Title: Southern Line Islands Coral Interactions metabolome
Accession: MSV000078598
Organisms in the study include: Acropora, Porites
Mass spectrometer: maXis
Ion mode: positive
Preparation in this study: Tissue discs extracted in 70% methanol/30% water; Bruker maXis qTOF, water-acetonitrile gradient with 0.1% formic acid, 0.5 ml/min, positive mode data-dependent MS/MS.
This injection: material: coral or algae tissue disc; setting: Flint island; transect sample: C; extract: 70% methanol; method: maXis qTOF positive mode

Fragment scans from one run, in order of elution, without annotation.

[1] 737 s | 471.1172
469.5271 : 35; 469.3454 : 31; 469.2186 : 31; 468.5197 : 29; 433.3819 : 31; 429.9044 : 29; 416.2886 : 31; 415.2335 : 34; 409.2582 : 31; 404.2954 : 42; 401.2517 : 29; 373.1832 : 29; 286.0291 : 31; 285.0975 : 30; 277.1091 : 36; 269.1133 : 38; 259.1736 : 35; 226.9517 : 40; 223.1746 : 34; 219.0550 : 39; 213.1015 : 38; 202.9943 : 29; 193.0811 : 37; 175.0402 : 39; 172.1175 : 100; 158.9706 : 44; 151.0384 : 32; 123.0460 : 34; 118.0531 : 37; 116.0720 : 46; 116.0554 : 65; 112.0462 : 36

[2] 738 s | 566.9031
565.3870 : 11; 565.3546 : 10; 564.8719 : 5; 564.4623 : 8; 564.3906 : 19; 564.2907 : 8; 563.8464 : 7; 563.5770 : 5; 563.4292 : 6; 563.3782 : 12; 563.2227 : 5; 531.3642 : 5; 503.3894 : 5; 464.5298 : 11; 454.4953 : 6; 443.3794 : 7; 430.9455 : 6; 403.9638 : 5; 287.1582 : 5; 284.3001 : 11; 282.3199 : 9; 281.0861 : 5; 275.1680 : 8; 272.8849 : 6; 263.1662 : 7; 254.2868 : 6; 253.1357 : 5; 227.9516 : 6; 226.9533 : 100; 225.1506 : 7; 209.0795 : 5; 181.0500 : 5; 173.0789 : 5; 158.9660 : 42; 123.0396 : 6; 98.9767 : 6

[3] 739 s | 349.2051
347.2459 : 98; 347.2016 : 49; 329.1720 : 63; 307.1088 : 61; 289.1346 : 86; 261.1900 : 46; 252.0116 : 86; 250.1100 : 27; 249.1163 : 100; 245.1178 : 29; 218.1695 : 61; 213.0109 : 64; 211.1365 : 51; 205.0870 : 54; 204.1333 : 66; 200.1181 : 75; 198.1409 : 54; 187.9025 : 20; 176.0288 : 54; 169.1296 : 68; 155.0717 : 53; 107.0102 : 64; 57.0629 : 47

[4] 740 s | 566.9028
565.3810 : 9; 564.3839 : 12; 563.3767 : 7; 563.3112 : 5; 538.3419 : 5; 535.3444 : 5; 521.6003 : 5; 520.5674 : 5; 495.3523 : 6; 482.3491 : 6; 481.3705 : 5; 431.4330 : 5; 408.4724 : 5; 393.2746 : 6; 374.1030 : 5; 359.2403 : 5; 312.3275 : 5; 311.1889 : 5; 284.2925 : 10; 283.3228 : 5; 282.3273 : 6; 282.3034 : 5; 273.0294 : 6; 254.3009 : 6; 254.1169 : 5; 231.0147 : 5; 228.9592 : 5; 227.9541 : 6; 226.9528 : 100; 209.0650 : 5; 195.0991 : 6; 159.9624 : 8; 158.9661 : 22; 128.1493 : 6; 125.1368 : 6; 123.0461 : 6

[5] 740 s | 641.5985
639.9266 : 44; 639.5741 : 93; 639.4296 : 81; 633.3580 : 56; 607.3835 : 44; 598.5085 : 45; 597.4816 : 64; 596.5527 : 47; 572.4850 : 45; 545.4537 : 45; 474.2054 : 45; 439.1481 : 51; 417.3739 : 60; 405.2487 : 54; 395.2387 : 53; 375.2395 : 44; 371.1800 : 48; 367.0495 : 48; 362.9367 : 46; 345.1484 : 48; 331.2333 : 49; 329.1538 : 70; 315.0347 : 51; 311.0064 : 56; 300.9074 : 44; 277.1834 : 54; 251.0613 : 54; 226.9541 : 100; 218.9197 : 47; 216.9152 : 45; 205.0470 : 42; 198.1408 : 54; 196.7871 : 52; 158.9679 : 45; 135.0022 : 49; 123.0439 : 44

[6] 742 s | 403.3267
401.2685 : 71; 387.1903 : 51; 385.3167 : 48; 347.1870 : 55; 335.1843 : 52; 335.1443 : 68; 332.2176 : 56; 331.2218 : 51; 330.2181 : 59; 329.2026 : 47; 320.2616 : 56; 317.2093 : 53; 301.0957 : 53; 292.2004 : 51; 284.2668 : 55; 283.2509 : 47; 282.1834 : 56; 277.1642 : 45; 273.1628 : 49; 267.1372 : 49; 267.0819 : 51; 265.9771 : 47; 259.1243 : 67; 247.1272 : 45; 242.1311 : 53; 226.9567 : 59; 219.0629 : 60; 217.0379 : 47; 203.0303 : 72; 198.9923 : 45; 193.0862 : 100; 180.1049 : 52; 142.0543 : 75; 122.8314 : 79; 122.0320 : 60; 98.9841 : 56

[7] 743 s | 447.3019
445.3569 : 63; 445.3381 : 100; 445.3265 : 90; 445.2784 : 71; 445.2341 : 72; 434.3284 : 32; 431.2851 : 39; 419.2351 : 30; 399.2549 : 31; 389.2184 : 57; 387.2923 : 66; 387.1934 : 31; 376.2629 : 41; 363.1678 : 28; 359.3056 : 30; 359.1019 : 28; 347.1714 : 34; 332.1842 : 29; 331.2454 : 28; 327.1936 : 32; 319.1933 : 32; 313.0854 : 28; 279.1202 : 27; 274.1730 : 29; 263.1320 : 30; 256.0859 : 29; 248.0944 : 28; 235.1297 : 28; 226.9502 : 29; 181.0807 : 30; 178.9897 : 52; 175.9565 : 28; 174.0214 : 30; 158.9668 : 49; 123.0452 : 36; 106.9537 : 34

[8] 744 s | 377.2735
375.2527 : 74; 375.1928 : 36; 359.2614 : 37; 359.2048 : 44; 348.1781 : 41; 332.1453 : 42; 331.2627 : 37; 317.2009 : 33; 316.2497 : 36; 316.1860 : 37; 306.1732 : 35; 303.1682 : 34; 289.2652 : 34; 289.1748 : 36; 280.7445 : 33; 277.1478 : 38; 275.1568 : 39; 263.1698 : 77; 241.0516 : 33; 240.1286 : 43; 235.0972 : 46; 226.9547 : 100; 220.1042 : 46; 212.0995 : 32; 211.2048 : 32; 207.1118 : 32; 193.0877 : 52; 178.0941 : 46; 175.0316 : 35; 152.9911 : 33; 147.0820 : 45; 145.0278 : 49; 137.0536 : 55; 126.0530 : 41; 122.0299 : 40; 116.0501 : 45

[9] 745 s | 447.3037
445.3663 : 100; 445.3280 : 22; 445.2857 : 39; 445.2555 : 81; 444.3393 : 34; 399.2386 : 21; 391.2445 : 26; 387.2589 : 24; 387.2191 : 21; 385.2796 : 20; 385.2171 : 23; 364.2218 : 26; 351.2129 : 20; 347.1830 : 27; 345.1733 : 21; 335.1738 : 23; 295.1864 : 20; 283.1921 : 28; 274.0531 : 20; 273.1971 : 21; 263.1750 : 28; 260.0363 : 23; 259.0309 : 21; 252.1473 : 23; 251.0897 : 23; 247.0628 : 20; 235.1287 : 30; 221.1131 : 23; 214.2450 : 28; 207.1385 : 27; 190.9798 : 23; 184.0725 : 25; 178.9862 : 21; 155.1088 : 23; 136.0750 : 23; 107.9696 : 21

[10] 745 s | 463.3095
463.3060 : 100; 461.3550 : 16; 461.3193 : 22; 461.2890 : 32; 461.2768 : 25; 461.2599 : 27; 460.8050 : 14; 460.3967 : 15; 450.9505 : 14; 432.0408 : 13; 428.7335 : 17; 399.2800 : 14; 393.2214 : 14; 373.2027 : 16; 362.9429 : 13; 351.2092 : 13; 346.1215 : 13; 335.1804 : 14; 334.2321 : 14; 328.2300 : 15; 319.1565 : 17; 291.1484 : 18; 287.2154 : 13; 265.1418 : 13; 264.1348 : 14; 261.1480 : 14; 259.1321 : 14; 253.0931 : 13; 252.2137 : 16; 251.0865 : 14; 235.1196 : 15; 171.0659 : 15; 135.0901 : 16; 134.9837 : 13; 129.1222 : 14; 123.0402 : 13

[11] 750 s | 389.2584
387.2616 : 52; 387.2206 : 100; 370.4145 : 61; 369.2242 : 63; 348.3003 : 70; 348.1592 : 72; 343.2191 : 51; 343.1822 : 63; 340.7531 : 51; 335.9317 : 62; 333.1599 : 52; 331.2533 : 65; 331.2147 : 62; 329.2423 : 63; 319.2152 : 51; 285.1432 : 65; 282.2736 : 55; 279.1757 : 65; 268.1628 : 63; 263.1574 : 53; 249.1839 : 61; 239.1701 : 65; 235.1702 : 55; 235.1305 : 83; 224.0903 : 52; 223.0547 : 69; 221.1142 : 61; 205.0915 : 58; 195.1006 : 72; 193.0875 : 75; 178.9852 : 58; 164.0807 : 51; 163.0727 : 65; 153.0574 : 58; 123.0455 : 53; 114.0943 : 68

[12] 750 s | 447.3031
445.3661 : 40; 445.3257 : 68; 445.2833 : 100; 445.2543 : 94; 445.1976 : 33; 419.2808 : 33; 404.3295 : 33; 401.2957 : 33; 401.2299 : 34; 391.2188 : 43; 387.2711 : 45; 381.2409 : 38; 379.2306 : 36; 359.2912 : 53; 357.3359 : 33; 351.2446 : 36; 345.1828 : 67; 322.2449 : 41; 293.1776 : 44; 281.8591 : 41; 262.1124 : 33; 259.1275 : 32; 247.0984 : 42; 241.0390 : 40; 238.1432 : 35; 233.1145 : 33; 226.9544 : 37; 219.1335 : 51; 178.9874 : 37; 177.0966 : 37; 173.1172 : 34; 172.1183 : 43; 158.9626 : 40; 151.0988 : 40; 123.0455 : 46; 107.9649 : 34

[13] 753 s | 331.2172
331.2128 : 100; 329.1963 : 19; 300.2753 : 8; 298.1202 : 13; 273.1538 : 13; 273.1275 : 5; 268.2680 : 10; 232.2076 : 13; 223.7635 : 16; 214.1252 : 22; 207.7716 : 12; 205.1435 : 16; 177.0522 : 17; 173.1073 : 16; 162.8370 : 5; 150.0955 : 9; 97.0651 : 16

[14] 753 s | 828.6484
826.6425 : 47; 826.5787 : 52; 825.6835 : 52; 824.7600 : 42; 802.7994 : 48; 770.8506 : 53; 674.8832 : 43; 662.4082 : 43; 641.5626 : 48; 556.8744 : 45; 555.0044 : 44; 554.1982 : 40; 523.6240 : 43; 523.5909 : 48; 523.0821 : 48; 522.5906 : 97; 494.5686 : 43; 487.3221 : 42; 486.2902 : 42; 430.9142 : 88; 428.0941 : 43; 425.1302 : 47; 421.9088 : 41; 407.2014 : 41; 391.2762 : 63; 377.2230 : 46; 366.2104 : 44; 362.9263 : 40; 354.8958 : 69; 349.2399 : 47; 297.0970 : 42; 278.1379 : 53; 249.1942 : 55; 226.9531 : 100; 207.1409 : 42; 166.0887 : 47

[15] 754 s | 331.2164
329.1913 : 100; 327.8654 : 34; 327.3286 : 32; 315.8932 : 69; 315.1931 : 48; 311.1427 : 63; 283.0576 : 51; 272.1614 : 57; 263.1261 : 37; 252.9534 : 9; 252.9249 : 76; 232.2077 : 28; 230.1499 : 66; 221.1128 : 56; 198.2301 : 32; 184.1478 : 69; 169.0956 : 44; 119.0129 : 76

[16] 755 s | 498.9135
497.2411 : 13; 496.8592 : 16; 496.8287 : 30; 496.5453 : 72; 496.4095 : 12; 496.3247 : 42; 495.8188 : 12; 495.5669 : 19; 493.2705 : 12; 469.2883 : 16; 464.5245 : 13; 441.3554 : 13; 439.3590 : 11; 357.1633 : 11; 335.1519 : 12; 317.1778 : 12; 313.1674 : 12; 296.1606 : 12; 286.3076 : 13; 286.0214 : 13; 282.3342 : 11; 282.3094 : 13; 268.3101 : 22; 263.1255 : 13; 257.0367 : 13; 255.1226 : 15; 254.2876 : 20; 240.2725 : 11; 228.1458 : 12; 226.9514 : 100; 209.0929 : 13; 194.0902 : 13; 158.9641 : 84; 157.1000 : 13; 128.1443 : 12; 123.0456 : 11

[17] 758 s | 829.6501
827.7726 : 43; 827.6974 : 65; 827.6313 : 62; 826.7316 : 65; 775.9548 : 47; 640.5258 : 42; 629.5770 : 40; 629.5266 : 42; 539.6268 : 47; 523.5999 : 60; 508.5498 : 48; 501.4846 : 44; 488.8701 : 40; 430.9215 : 77; 421.8798 : 43; 391.2957 : 42; 378.2738 : 40; 363.2017 : 41; 362.9279 : 49; 353.0028 : 45; 352.9034 : 78; 352.0238 : 42; 325.0692 : 56; 304.1348 : 40; 300.9016 : 40; 300.0115 : 41; 299.0504 : 45; 282.9789 : 45; 281.0871 : 43; 229.1321 : 48; 226.9540 : 100; 216.9377 : 46; 209.0720 : 41; 169.0531 : 51; 157.0994 : 46; 139.0103 : 44

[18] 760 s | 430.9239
429.3097 : 17; 429.2549 : 15; 413.2376 : 15; 397.7521 : 17; 373.3267 : 22; 373.2921 : 15; 371.2837 : 14; 371.1840 : 17; 370.2757 : 15; 361.1148 : 14; 331.1003 : 15; 317.1695 : 17; 315.1877 : 15; 313.1843 : 16; 307.1515 : 19; 305.2117 : 19; 297.1468 : 14; 289.1424 : 14; 263.1252 : 21; 261.1106 : 15; 260.1274 : 22; 255.1534 : 18; 251.1224 : 14; 233.1231 : 17; 226.9491 : 77; 208.9425 : 15; 193.0843 : 14; 187.1105 : 16; 185.1149 : 15; 177.0991 : 20; 176.9691 : 17; 159.9687 : 17; 159.0437 : 14; 158.9628 : 100; 103.9839 : 16; 97.0665 : 22

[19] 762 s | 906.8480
903.7916 : 16; 842.6802 : 24; 841.6535 : 14; 840.6094 : 19; 782.7914 : 16; 742.2462 : 16; 637.4940 : 16; 637.3884 : 14; 634.8735 : 25; 570.9974 : 16; 566.8837 : 47; 526.1668 : 21; 522.5925 : 34; 508.6068 : 17; 500.8935 : 17; 498.9023 : 32; 430.9118 : 75; 399.2750 : 14; 391.2072 : 15; 381.4588 : 19; 362.9285 : 55; 361.2180 : 19; 358.1718 : 16; 349.2037 : 14; 327.1656 : 16; 294.9362 : 39; 293.1774 : 16; 282.9865 : 14; 278.1393 : 14; 249.1055 : 16; 243.9494 : 17; 226.9496 : 100; 207.1317 : 19; 130.1617 : 18; 124.1208 : 17; 117.0944 : 23

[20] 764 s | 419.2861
417.3378 : 56; 417.2953 : 62; 417.2524 : 100; 402.1953 : 36; 396.1353 : 36; 371.2118 : 34; 359.2454 : 34; 359.2196 : 37; 359.1823 : 40; 343.2265 : 33; 331.2642 : 50; 328.1851 : 39; 325.1239 : 33; 309.9036 : 56; 309.1298 : 44; 291.2228 : 42; 277.1774 : 37; 249.1746 : 42; 233.0781 : 39; 218.1242 : 34; 217.0966 : 32; 217.0761 : 38; 215.1187 : 33; 209.0841 : 36; 207.1317 : 35; 191.0717 : 36; 187.0784 : 49; 177.0834 : 49; 165.0228 : 48; 158.9603 : 41; 153.0944 : 37; 149.0897 : 41; 149.0289 : 36; 145.0948 : 33; 132.8778 : 41; 111.0452 : 55

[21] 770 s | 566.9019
565.3642 : 8; 565.2858 : 6; 564.3824 : 24; 563.3793 : 16; 548.6288 : 6; 530.5590 : 8; 530.5323 : 8; 506.5721 : 6; 496.1504 : 6; 465.5352 : 9; 444.2810 : 6; 421.2541 : 6; 411.2287 : 5; 363.0380 : 7; 362.9284 : 6; 347.1631 : 5; 336.9304 : 5; 322.2219 : 8; 296.3573 : 5; 294.9405 : 9; 282.3155 : 13; 279.1608 : 6; 255.2924 : 6; 254.2758 : 6; 227.9576 : 14; 226.9527 : 100; 174.0596 : 7; 173.0789 : 7; 172.9873 : 6; 161.0948 : 6; 159.9701 : 6; 158.9652 : 32; 151.1487 : 7; 147.9748 : 7; 123.0462 : 5; 44.9082 : 7

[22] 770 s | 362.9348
361.2732 : 72; 361.2488 : 29; 361.1651 : 26; 360.2070 : 11; 360.1654 : 11; 359.7198 : 11; 346.2033 : 10; 345.2139 : 10; 319.2385 : 12; 319.1212 : 21; 317.1687 : 12; 304.2311 : 11; 303.9639 : 14; 303.1887 : 18; 297.1664 : 11; 287.1718 : 11; 275.1648 : 11; 275.1299 : 12; 273.0559 : 11; 263.1752 : 17; 263.1139 : 10; 251.1373 : 14; 249.1163 : 12; 231.1480 : 12; 226.9483 : 25; 223.0858 : 12; 207.1386 : 12; 191.0696 : 11; 185.1165 : 11; 181.0849 : 13; 180.0712 : 12; 179.1084 : 19; 177.0950 : 10; 160.9685 : 13; 158.9650 : 100; 122.8895 : 10

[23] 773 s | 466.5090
464.4765 : 39; 464.3846 : 76; 464.3015 : 100; 463.3511 : 32; 405.2087 : 32; 378.2654 : 35; 353.1601 : 36; 349.1471 : 32; 331.1295 : 34; 320.1933 : 33; 313.3320 : 41; 309.1698 : 34; 297.1092 : 44; 281.1674 : 34; 273.8337 : 46; 270.2777 : 37; 268.1624 : 35; 257.2721 : 33; 256.2877 : 47; 253.1071 : 42; 242.3009 : 39; 242.2434 : 46; 237.1059 : 40; 228.2684 : 32; 224.0869 : 39; 221.1027 : 35; 216.9202 : 34; 214.2143 : 43; 172.0161 : 39; 158.9936 : 33; 138.0617 : 33; 137.0999 : 48; 137.0626 : 43; 135.1146 : 36; 123.0383 : 34; 107.9647 : 43

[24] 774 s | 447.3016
445.3570 : 100; 445.2710 : 44; 445.2289 : 24; 444.3353 : 17; 444.2892 : 22; 403.1723 : 19; 399.2185 : 17; 391.3197 : 21; 390.2260 : 18; 387.2224 : 20; 371.2410 : 17; 371.1797 : 17; 347.1930 : 16; 345.1850 : 21; 332.2235 : 19; 327.1966 : 17; 317.2116 : 21; 309.1216 : 16; 304.2038 : 19; 298.8849 : 17; 290.1616 : 20; 278.1846 : 18; 267.1069 : 17; 264.1292 : 18; 251.1032 : 16; 226.9521 : 23; 224.9961 : 20; 219.1327 : 16; 211.0898 : 17; 194.1170 : 27; 193.1172 : 18; 158.9631 : 47; 135.0796 : 16; 123.0826 : 17; 109.1028 : 19; 107.9653 : 26

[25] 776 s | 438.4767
377.2173 : 64; 371.1640 : 100; 351.2142 : 51; 349.2773 : 75; 335.1874 : 67; 323.2062 : 49; 320.1755 : 49; 301.1701 : 53; 293.2078 : 67; 282.1829 : 46; 280.1571 : 46; 277.1388 : 61; 265.0978 : 69; 263.1183 : 68; 248.0099 : 58; 243.2531 : 51; 235.0936 : 47; 229.2317 : 46; 228.2310 : 51; 220.0977 : 57; 214.2187 : 46; 210.0748 : 50; 209.0808 : 56; 207.2115 : 49; 197.0930 : 53; 193.0900 : 58; 189.0459 : 65; 187.1815 : 50; 186.1829 : 50; 177.0884 : 67; 151.0766 : 46; 143.1092 : 85; 137.0603 : 50; 124.1161 : 50; 123.9610 : 57; 91.0546 : 58

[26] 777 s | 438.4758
438.4695 : 100; 436.2523 : 30; 420.4762 : 21; 368.2500 : 18; 345.1839 : 21; 336.2021 : 23; 335.2029 : 25; 313.1286 : 19; 309.1616 : 18; 301.1927 : 25; 276.1382 : 21; 268.3065 : 20; 267.1602 : 22; 265.1536 : 20; 263.2352 : 26; 256.2651 : 19; 248.1015 : 22; 229.1269 : 24; 228.2300 : 21; 215.1014 : 23; 214.2144 : 32; 209.0814 : 18; 203.1099 : 26; 200.1932 : 25; 198.2268 : 22; 193.0838 : 21; 191.1732 : 21; 187.1929 : 48; 186.1876 : 42; 169.1831 : 22; 168.1698 : 20; 164.9182 : 20; 137.0630 : 18; 135.0040 : 27; 133.1029 : 18; 121.0601 : 22

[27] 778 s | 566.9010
565.3477 : 9; 565.2737 : 5; 564.3741 : 13; 563.3741 : 13; 519.3595 : 4; 511.3713 : 8; 496.2853 : 4; 471.3169 : 6; 467.2511 : 5; 464.3988 : 4; 457.3489 : 10; 439.1004 : 7; 435.2552 : 4; 413.3199 : 5; 397.2615 : 4; 332.2578 : 4; 301.1581 : 4; 295.1065 : 6; 283.1239 : 4; 266.7342 : 5; 265.1277 : 4; 256.2619 : 4; 235.2071 : 4; 227.9572 : 5; 226.9515 : 100; 226.8550 : 5; 193.0850 : 4; 191.1071 : 5; 159.9703 : 6; 158.9646 : 29; 151.1430 : 5; 132.9514 : 4; 123.0412 : 6; 90.9884 : 5

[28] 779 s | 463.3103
461.3635 : 22; 461.3363 : 30; 461.2872 : 100; 415.3105 : 20; 403.3081 : 27; 401.2815 : 31; 399.2076 : 18; 398.2737 : 18; 395.1697 : 23; 393.2019 : 18; 393.0677 : 19; 389.3044 : 20; 373.2319 : 18; 371.2006 : 20; 367.3187 : 18; 359.1822 : 19; 349.2708 : 19; 343.2505 : 18; 335.0098 : 19; 315.1711 : 19; 291.1062 : 20; 290.1426 : 17; 267.0984 : 20; 259.1278 : 20; 258.1931 : 20; 258.1451 : 19; 257.0335 : 19; 250.1119 : 18; 235.1308 : 19; 226.9659 : 17; 221.2010 : 20; 217.1203 : 17; 177.0941 : 26; 175.0316 : 19; 171.0574 : 19; 136.0745 : 22

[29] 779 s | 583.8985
582.3914 : 20; 581.3505 : 29; 562.3701 : 27; 551.6089 : 26; 527.8257 : 23; 519.2733 : 22; 517.4517 : 20; 516.2843 : 23; 513.4121 : 22; 451.2523 : 61; 451.1811 : 34; 449.2427 : 22; 401.3101 : 23; 362.9297 : 23; 349.2336 : 22; 329.1740 : 25; 323.1498 : 23; 311.9288 : 61; 305.2893 : 32; 248.1987 : 24; 243.9371 : 21; 242.9253 : 28; 228.9702 : 21; 226.9519 : 100; 224.0608 : 24; 218.0832 : 30; 186.1297 : 34; 179.1101 : 23; 137.0630 : 32; 121.0995 : 23; 115.8486 : 27; 107.9691 : 26; 104.9852 : 25

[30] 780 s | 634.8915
632.5002 : 6; 601.3713 : 5; 598.8944 : 7; 575.3614 : 5; 557.1658 : 5; 508.5344 : 6; 492.5360 : 5; 435.1921 : 5; 430.9716 : 5; 430.9228 : 5; 421.2512 : 5; 395.1690 : 8; 389.2448 : 6; 388.2364 : 5; 385.1835 : 5; 381.1824 : 6; 362.9231 : 22; 349.1847 : 5; 349.1289 : 7; 333.1684 : 5; 297.0237 : 5; 249.1869 : 6; 247.1583 : 5; 227.9526 : 8; 227.2594 : 6; 226.9525 : 100; 221.1236 : 6; 159.9600 : 5; 158.9621 : 20; 139.0364 : 5; 130.1605 : 5; 127.1232 : 5; 126.0573 : 5; 125.1094 : 9; 117.0945 : 5; 109.1033 : 6

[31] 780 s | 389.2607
387.2302 : 51; 375.1832 : 53; 373.1851 : 77; 368.7613 : 74; 345.2350 : 58; 341.1975 : 51; 334.0081 : 74; 331.1899 : 54; 331.1670 : 60; 331.1263 : 65; 320.7495 : 56; 319.1830 : 53; 319.1261 : 53; 317.2445 : 68; 315.1670 : 72; 307.1486 : 51; 298.7998 : 53; 273.1625 : 51; 254.1027 : 91; 251.1181 : 65; 247.1333 : 67; 225.1551 : 79; 225.1013 : 51; 224.0008 : 72; 209.1155 : 63; 205.9444 : 77; 194.9865 : 56; 192.0793 : 61; 189.0132 : 72; 188.9859 : 100; 149.1284 : 54; 128.1575 : 65; 123.0388 : 60; 121.0840 : 53; 116.0477 : 67; 101.0640 : 88

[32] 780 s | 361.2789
359.2477 : 32; 359.1986 : 33; 345.2942 : 15; 345.1721 : 15; 343.1857 : 22; 321.1523 : 19; 314.2032 : 23; 313.1961 : 18; 306.2075 : 14; 305.2157 : 26; 303.1824 : 15; 303.1723 : 12; 303.1590 : 23; 271.2121 : 17; 268.3061 : 19; 265.1239 : 20; 256.1690 : 14; 251.0377 : 14; 242.1587 : 17; 229.0391 : 15; 226.9521 : 17; 202.1632 : 23; 202.1010 : 16; 202.0104 : 18; 191.1040 : 16; 187.1463 : 21; 183.0521 : 25; 178.9846 : 15; 177.1230 : 14; 158.9641 : 100; 156.9924 : 14; 124.1185 : 18; 122.0583 : 19; 121.0993 : 18; 111.0157 : 25; 99.0434 : 22

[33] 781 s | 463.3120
461.3378 : 41; 461.2746 : 100; 460.3921 : 27; 460.3049 : 22; 444.3631 : 25; 443.3052 : 24; 407.1837 : 24; 401.2535 : 25; 389.2475 : 24; 386.8259 : 23; 373.2081 : 25; 369.2737 : 22; 359.2381 : 21; 349.2144 : 41; 349.1549 : 21; 347.1829 : 24; 343.2336 : 23; 337.1619 : 22; 322.1697 : 31; 319.1403 : 24; 293.0990 : 22; 275.1229 : 26; 271.1597 : 24; 263.1250 : 27; 259.1305 : 25; 257.0394 : 25; 256.1659 : 27; 251.1260 : 22; 245.0663 : 24; 236.1324 : 23; 235.1273 : 25; 205.0913 : 25; 190.0874 : 24; 181.0783 : 57; 163.0777 : 28; 158.9672 : 34

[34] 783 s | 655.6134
653.5856 : 52; 653.4128 : 44; 653.3776 : 79; 652.4486 : 45; 652.4130 : 39; 639.4890 : 43; 613.5554 : 40; 599.5563 : 40; 592.3461 : 62; 590.5648 : 44; 589.4287 : 37; 586.3403 : 42; 585.5502 : 37; 544.2604 : 37; 539.5978 : 44; 532.3607 : 40; 524.1906 : 46; 506.5743 : 39; 467.1938 : 37; 451.2566 : 100; 437.1910 : 37; 407.0065 : 49; 403.2809 : 45; 389.2837 : 39; 389.2483 : 37; 327.1252 : 49; 319.1755 : 39; 310.9971 : 43; 289.1053 : 41; 244.9432 : 43; 227.9558 : 37; 215.1183 : 39; 211.0972 : 42; 166.0929 : 55; 123.0408 : 48

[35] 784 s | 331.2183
329.1946 : 92; 315.1996 : 73; 289.1774 : 20; 289.1030 : 73; 275.1306 : 80; 273.1665 : 49; 263.1127 : 82; 253.1999 : 84; 239.1305 : 94; 222.9124 : 61; 214.1277 : 100; 213.1212 : 86; 184.1178 : 80; 166.8408 : 10; 151.1505 : 94; 140.1066 : 90; 138.0930 : 78; 131.0011 : 90; 122.0586 : 98; 119.0865 : 96; 111.0454 : 90; 95.0907 : 59; 91.0473 : 86

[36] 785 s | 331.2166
331.2124 : 100; 329.2360 : 3; 329.1923 : 17; 327.9156 : 7; 327.7318 : 7; 317.1606 : 9; 314.1831 : 3; 314.1302 : 8; 299.9062 : 13; 278.3225 : 3; 277.2080 : 12; 274.1447 : 12; 273.1635 : 10; 273.1043 : 10; 272.1645 : 11; 263.0840 : 9; 242.1596 : 13; 233.1152 : 14; 229.1062 : 14; 199.0940 : 8; 198.9171 : 7; 197.7903 : 11; 197.1107 : 14; 189.8878 : 12; 182.1008 : 16; 173.0941 : 12; 150.0930 : 12; 145.0569 : 11; 141.0625 : 5; 139.0721 : 14; 126.9150 : 12; 125.0942 : 12; 124.0812 : 12; 121.1019 : 15; 119.0975 : 12

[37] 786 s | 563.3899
561.4899 : 11; 561.4219 : 6; 561.3637 : 11; 561.3267 : 11; 560.5131 : 5; 559.8018 : 5; 527.2781 : 5; 520.6040 : 6; 505.3340 : 5; 479.3017 : 5; 473.4338 : 5; 463.1995 : 5; 445.6944 : 5; 424.2195 : 5; 416.2189 : 6; 373.1557 : 6; 362.9186 : 5; 358.1463 : 5; 333.2714 : 5; 333.2023 : 6; 293.0899 : 5; 284.2910 : 5; 277.1682 : 5; 277.1384 : 6; 271.9051 : 5; 264.1277 : 6; 263.1227 : 7; 227.9561 : 5; 226.9521 : 100; 221.9124 : 5; 216.9197 : 5; 181.0871 : 5; 167.0699 : 5; 158.9642 : 34; 125.0965 : 6; 124.0790 : 6

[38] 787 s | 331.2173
329.1961 : 100; 327.9514 : 25; 314.1759 : 88; 312.2421 : 85; 312.1964 : 100; 298.1955 : 65; 275.1175 : 100; 275.0878 : 15; 261.1408 : 63; 254.0654 : 70; 248.1457 : 90; 241.1786 : 100; 240.2615 : 70; 236.0567 : 68; 234.7924 : 32; 197.1133 : 82; 157.1151 : 43

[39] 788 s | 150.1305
150.1295 : 25; 136.1071 : 34; 135.1039 : 59; 134.0953 : 29; 133.0801 : 28; 132.0818 : 35; 121.0865 : 30; 120.0821 : 100; 119.0779 : 26; 119.0627 : 27; 109.1162 : 35; 106.9521 : 29; 106.0658 : 26

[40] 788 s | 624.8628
622.4079 : 25; 621.4315 : 19; 621.3939 : 21; 588.3537 : 15; 569.4866 : 13; 502.8559 : 13; 493.3635 : 14; 471.2825 : 14; 461.3673 : 14; 416.2751 : 13; 399.3868 : 12; 366.9019 : 24; 362.9567 : 18; 356.0396 : 13; 354.8851 : 15; 354.1344 : 14; 353.9172 : 12; 352.8949 : 38; 335.1447 : 14; 311.1456 : 15; 288.9507 : 13; 277.1049 : 14; 263.1385 : 12; 226.9499 : 100; 220.9259 : 15; 218.9203 : 58; 217.0822 : 13; 216.9253 : 50; 213.1415 : 12; 200.9543 : 18; 189.0903 : 13; 186.9915 : 13; 158.9615 : 25; 135.0040 : 19; 134.0230 : 13; 90.9795 : 18
